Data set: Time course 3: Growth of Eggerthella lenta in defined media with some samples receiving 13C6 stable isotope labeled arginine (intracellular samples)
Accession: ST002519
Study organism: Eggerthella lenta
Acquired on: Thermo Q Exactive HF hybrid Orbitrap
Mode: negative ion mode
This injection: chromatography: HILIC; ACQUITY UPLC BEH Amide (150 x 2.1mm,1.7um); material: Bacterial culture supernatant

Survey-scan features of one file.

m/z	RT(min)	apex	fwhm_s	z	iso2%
216.8836	4.95	2.4e4	12	-	-
404.8467	4.95	1.8e4	17	-	-
189.8664	4.95	1.4e4	13	-	-
180.9732	4.95	1.3e4	12	-	-
241.8324	4.95	1.3e4	19	-	-
136.8943	4.95	1.2e4	13	-	-
142.8966	4.95	1.0e4	5	-	-
246.9291	4.95	9.3e3	4	-	-
235.8603	4.95	9.2e3	21	-	-
165.0751	4.95	7.7e3	4	-	-
417.8550	4.95	7.5e3	4	-	-
214.9401	4.96	2.6e4	3	-	-
138.9876	4.96	1.3e4	97	-	-
189.9080	4.96	1.3e4	3	-	-
241.9706	4.96	1.2e4	3	-	-
119.9076	4.96	9.2e3	9	-	-
421.8369	4.96	8.0e3	12	-	-
114.9899	4.96	7.9e3	28	-	-
135.0107	4.97	6.7e4	36	-	-
90.9880	4.97	5.3e4	6	-	-
212.0205	4.97	2.1e4	10	-	-
189.8117	4.97	1.7e4	13	-	-
281.9502	4.97	1.7e4	61	-	-
112.9903	4.97	1.3e4	6	-	-
251.0595	4.97	1.2e4	49	-	-
117.0557	4.97	1.1e4	14	-	-
163.9083	4.97	1.1e4	22	-	-
323.9008	4.97	1.1e4	9	-	-
372.8085	4.97	1.0e4	4	-	-
224.9025	4.97	9.1e3	8	-	-
116.0582	4.97	9.0e3	57	-	-
201.9833	4.97	8.1e3	16	-	-
190.8807	4.99	2.9e4	14	-	-
112.9638	4.99	2.3e4	16	-	-
146.9064	4.99	2.3e4	14	-	-
343.8938	4.99	1.4e4	35	-	-
146.9452	4.99	1.1e4	7	-	-
151.9047	4.99	8.8e3	10	-	-
143.0350	4.99	8.2e3	4	-	-
215.0744	5.00	1.1e4	104	-	-
140.9861	5.01	5.4e4	11	-	-
241.9673	5.01	1.1e4	10	-	-
387.2871	5.01	9.8e3	4	-	-
91.0002	5.03	2.4e4	22	-	-
190.9754	5.03	2.2e4	4	-	-
212.1300	5.03	1.8e4	4	-	-
105.0173	5.03	1.2e4	13	-	-
121.9441	5.03	8.3e3	6	-	-
229.9731	5.03	7.4e3	8	-	-
214.8205	5.04	2.8e4	7	-	-
214.8681	5.04	1.6e4	9	-	-
241.8287	5.04	1.0e4	12	-	-
102.9508	5.04	9.2e3	5	-	-
186.8881	5.04	9.0e3	9	-	-
189.8890	5.04	8.9e3	22	-	-
257.9198	5.04	8.4e3	8	-	-
113.0244	5.04	7.3e3	5	-	-
187.8510	5.05	1.6e4	10	-	-
100.9049	5.05	1.2e4	20	-	-
481.7933	5.05	9.9e3	6	-	-
136.0404	5.05	8.0e3	13	-	-
297.8694	5.06	1.4e4	23	-	-
233.9362	5.06	1.1e4	34	-	-
241.8923	5.06	1.1e4	6	-	-
321.8725	5.06	1.1e4	20	-	-
119.0253	5.06	1.0e4	5	-	-
117.0215	5.06	1.0e4	12	-	-
192.8904	5.06	9.6e3	12	-	-
367.8587	5.06	7.5e3	9	-	-
113.0075	5.07	2.2e4	33	-	-
287.7988	5.07	7.6e3	12	-	-
91.0194	5.09	5.3e4	22	-	-
61.9971	5.09	4.3e4	14	-	-
124.9839	5.09	2.8e4	7	-	-
190.9769	5.09	2.6e4	24	-	-
214.9370	5.09	2.4e4	13	-	-
425.8139	5.09	1.1e4	91	-	-
159.8787	5.09	9.3e3	6	-	-
167.8369	5.09	7.8e3	18	-	-
319.8274	5.09	7.7e3	7	-	-
136.8944	5.10	1.2e4	21	-	-
213.0731	5.10	9.7e3	16	-	-
191.8625	5.10	9.3e3	19	-	-
204.9320	5.10	9.1e3	5	-	-
162.9400	5.10	7.8e3	10	-	-
146.9711	5.11	2.3e4	19	-	-
212.1309	5.11	2.2e4	73	-	-
146.9075	5.11	1.5e4	5	-	-
146.9318	5.11	1.2e4	15	-	-
190.9366	5.11	9.9e3	7	-	-
171.0776	5.11	7.5e3	7	-	-
128.0100	5.11	7.4e3	9	-	-
190.9387	5.12	1.4e4	7	-	-
122.0248	5.12	1.0e4	16	-	-
169.8343	5.12	9.2e3	5	-	-
146.9453	5.12	8.0e3	7	-	-
135.0107	5.14	5.8e4	25	-	-
140.9861	5.14	4.9e4	4	-	-
297.8274	5.14	2.3e4	47	-	-
95.0252	5.14	1.0e4	38	-	-
345.8194	5.14	8.7e3	14	-	-
189.8683	5.14	8.4e3	13	-	-
316.9094	5.14	8.3e3	11	-	-
326.8303	5.15	3.3e4	72	-	-
190.9186	5.15	1.4e4	20	-	-
125.8991	5.15	1.4e4	30	-	-
112.0517	5.15	9.0e3	20	-	-
112.9808	5.15	8.9e3	21	-	-
409.8246	5.15	7.6e3	5	-	-
187.8513	5.16	1.8e4	13	-	-
375.8160	5.16	1.1e4	41	-	-
94.9171	5.16	9.5e3	5	-	-
155.0463	5.16	9.5e3	17	-	-
214.0810	5.16	8.4e3	8	-	-
253.8269	5.16	7.9e3	4	-	-
161.0568	5.16	7.8e3	10	-	-
146.9691	5.17	1.2e4	4	-	-
140.9861	5.19	4.8e4	4	-	-
123.9020	5.19	4.3e4	104	-	-
61.9791	5.19	4.2e4	7	-	-
112.9631	5.19	2.2e4	7	-	-
385.8454	5.19	2.1e4	50	-	-
212.0172	5.19	2.1e4	7	-	-
189.8089	5.19	1.9e4	16	-	-
319.8274	5.19	1.2e4	5	-	-
215.0100	5.19	1.2e4	66	-	-
237.9305	5.19	1.0e4	34	-	-
158.0459	5.19	9.8e3	7	-	-
216.8190	5.19	9.2e3	25	-	-
244.8970	5.19	8.7e3	9	-	-
103.0401	5.19	8.1e3	8	-	-
223.8396	5.19	7.3e3	12	-	-
137.9405	5.19	7.3e3	8	-	-
195.8946	5.20	2.0e4	85	-	-
118.9267	5.20	1.6e4	26	-	-
374.8170	5.20	1.0e4	30	-	-
476.7380	5.20	9.5e3	13	-	-
325.8335	5.20	9.0e3	19	-	-
209.8340	5.20	8.7e3	12	-	-
112.0234	5.20	8.1e3	7	-	-
190.9178	5.21	1.5e4	4	-	-
128.0377	5.21	8.9e3	13	-	-
184.9023	5.21	8.2e3	6	-	-
316.8331	5.21	7.6e3	5	-	-
141.0306	5.22	3.6e4	53	-	-
190.9788	5.22	2.2e4	5	-	-
117.0558	5.22	1.1e4	7	-	-
192.8558	5.22	9.6e3	16	-	-
161.8759	5.22	9.3e3	7	-	-
203.9370	5.22	8.6e3	9	-	-
453.7871	5.22	8.1e3	10	-	-
417.8554	5.22	7.4e3	4	-	-
134.8946	5.24	1.7e4	9	-	-
198.8902	5.24	1.2e4	33	-	-
258.8192	5.24	7.9e3	6	-	-
159.8787	5.24	7.7e3	17	-	-
150.0019	5.24	7.2e3	10	-	-
90.9884	5.25	4.4e4	5	-	-
187.8156	5.25	2.6e4	10	-	-
214.8248	5.25	1.8e4	6	-	-
146.9072	5.25	1.4e4	13	-	-
393.8030	5.25	8.8e3	54	-	-
191.8626	5.25	8.0e3	14	-	-
91.0081	5.26	2.0e4	9	-	-
210.8842	5.26	1.0e4	9	-	-
186.1137	5.26	1.0e4	37	-	-
210.0596	5.26	9.0e3	17	-	-
186.9341	5.26	8.5e3	18	-	-
360.8813	5.26	7.5e3	18	-	-
214.9393	5.27	2.1e4	22	-	-
328.8282	5.27	1.5e4	28	-	-
189.0882	5.27	1.1e4	48	-	-
409.8248	5.27	8.6e3	9	-	-
142.9818	5.27	7.9e3	8	-	-
421.8371	5.27	7.8e3	11	-	-
187.8523	5.29	1.6e4	13	-	-
140.9861	5.30	4.9e4	10	-	-
187.9095	5.30	3.0e4	17	-	-
155.8971	5.30	2.6e4	76	-	-
189.8660	5.30	1.8e4	16	-	-
187.8709	5.30	1.7e4	20	-	-
179.9028	5.30	1.2e4	84	-	-
407.8271	5.30	9.3e3	35	-	-
342.8533	5.30	7.2e3	6	-	-
128.9596	5.31	3.6e4	87	-	-
146.9720	5.31	2.1e4	7	-	-
91.0003	5.31	2.1e4	14	-	-
128.0616	5.31	1.1e4	34	-	-
146.9984	5.31	1.1e4	57	-	-
183.0824	5.31	7.3e3	9	-	-
124.9840	5.32	4.2e4	15	-	-
203.1038	5.32	3.7e4	55	-	-
186.8642	5.32	2.4e4	68	-	-
146.9690	5.32	1.7e4	13	-	-
117.0422	5.32	1.2e4	33	-	-
233.1045	5.32	1.1e4	50	-	-
368.7814	5.32	9.9e3	6	-	-
253.8271	5.32	9.7e3	7	-	-
258.8193	5.32	8.1e3	10	-	-
162.9400	5.32	7.9e3	8	-	-
